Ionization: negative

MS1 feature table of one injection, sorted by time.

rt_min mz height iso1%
6.70 135.907 8.1e0 -
6.71 459.235 5.1e0 -
6.71 118.927 5.1e0 -
6.72 114.935 6.4e0 -
6.74 534.071 2.7e1 -
6.74 117.927 1.3e1 -
6.74 178.978 1.2e1 -
6.74 148.903 3.0e0 -
6.74 613.276 3.0e0 -
6.75 100.933 1.3e1 -
6.76 112.983 9.1e0 -
6.77 206.975 2.2e1 -
6.77 173.868 1.1e1 -
6.77 478.115 6.0e0 -
6.77 125.876 1.7e1 -
6.78 145.933 1.3e1 -
6.79 100.935 1.3e1 -
6.80 151.881 4.1e0 -
6.82 206.977 1.6e1 -
6.82 134.992 1.0e1 -
6.82 137.012 3.6e1 -
6.82 173.873 1.7e1 -
6.83 623.317 3.0e0 -
6.84 100.931 1.4e1 -
6.84 125.928 1.2e1 -
6.86 183.012 1.8e1 -
6.86 114.935 1.2e1 -
6.87 162.842 9.1e0 -
6.87 118.991 7.1e0 -
6.88 446.128 1.3e1 -
6.89 141.871 6.1e0 -
6.89 750.404 5.1e0 -
6.90 112.990 8.1e0 -
6.92 125.875 2.3e1 -
6.92 127.872 1.4e1 -
6.92 187.853 6.1e0 -
6.93 165.910 6.1e0 -
6.93 122.894 6.1e0 -
6.93 206.977 1.5e1 -
6.93 144.928 1.2e1 -
6.93 599.306 3.0e0 -
6.94 217.854 1.1e1 -
6.94 135.904 8.1e0 -
6.95 162.843 8.9e0 -
6.95 134.870 6.1e0 -
6.98 117.931 2.2e1 -
6.98 183.016 1.3e1 -
6.98 162.979 9.0e0 -
6.99 115.920 2.4e1 -
7.00 190.924 8.1e0 -
7.00 160.842 7.1e0 -
7.00 604.327 6.1e0 -
7.01 103.919 1.3e1 -
7.03 162.838 8.1e0 -
7.03 229.015 4.1e0 -
7.04 145.929 1.4e1 -
7.04 605.357 8.1e0 -
7.05 183.019 1.2e1 -
7.05 186.897 4.1e0 -
7.06 206.972 1.7e1 -
7.07 100.935 2.0e1 -
7.07 162.985 1.4e1 -
7.08 183.014 1.2e1 -
7.08 114.935 9.2e0 -
7.08 134.986 9.1e0 -
7.09 123.899 4.1e0 -
7.10 102.948 3.0e1 -
7.10 492.105 1.0e1 -
7.10 207.834 6.7e0 -
7.10 133.013 5.1e0 -
7.12 215.866 7.1e0 -
7.12 160.841 7.1e0 -
7.12 101.947 5.1e0 -
7.13 125.878 2.1e1 -
7.14 125.875 3.1e1 -
7.14 118.992 7.1e0 -
7.15 206.974 1.7e1 -
7.15 134.898 1.0e1 -
7.16 127.870 1.6e1 -
7.16 112.982 8.1e0 -
7.17 561.317 5.1e0 -
7.18 144.920 9.1e0 -
7.18 263.872 4.1e0 -
7.19 173.871 1.2e1 -
7.20 103.921 1.2e1 -
7.21 145.935 1.3e1 -
7.21 195.818 5.1e0 -
7.21 174.887 4.9e0 -
7.22 146.939 2.1e1 -
7.22 117.930 1.8e1 -
7.22 183.014 1.2e1 -
7.23 134.986 1.3e1 -
7.24 162.988 1.0e1 -
7.26 115.924 2.7e1 -
7.26 262.868 1.1e1 -
7.27 143.862 3.6e0 -
7.28 206.980 1.8e1 -
7.29 118.993 5.1e0 -
7.30 102.950 2.9e1 -
7.31 134.989 1.0e1 -
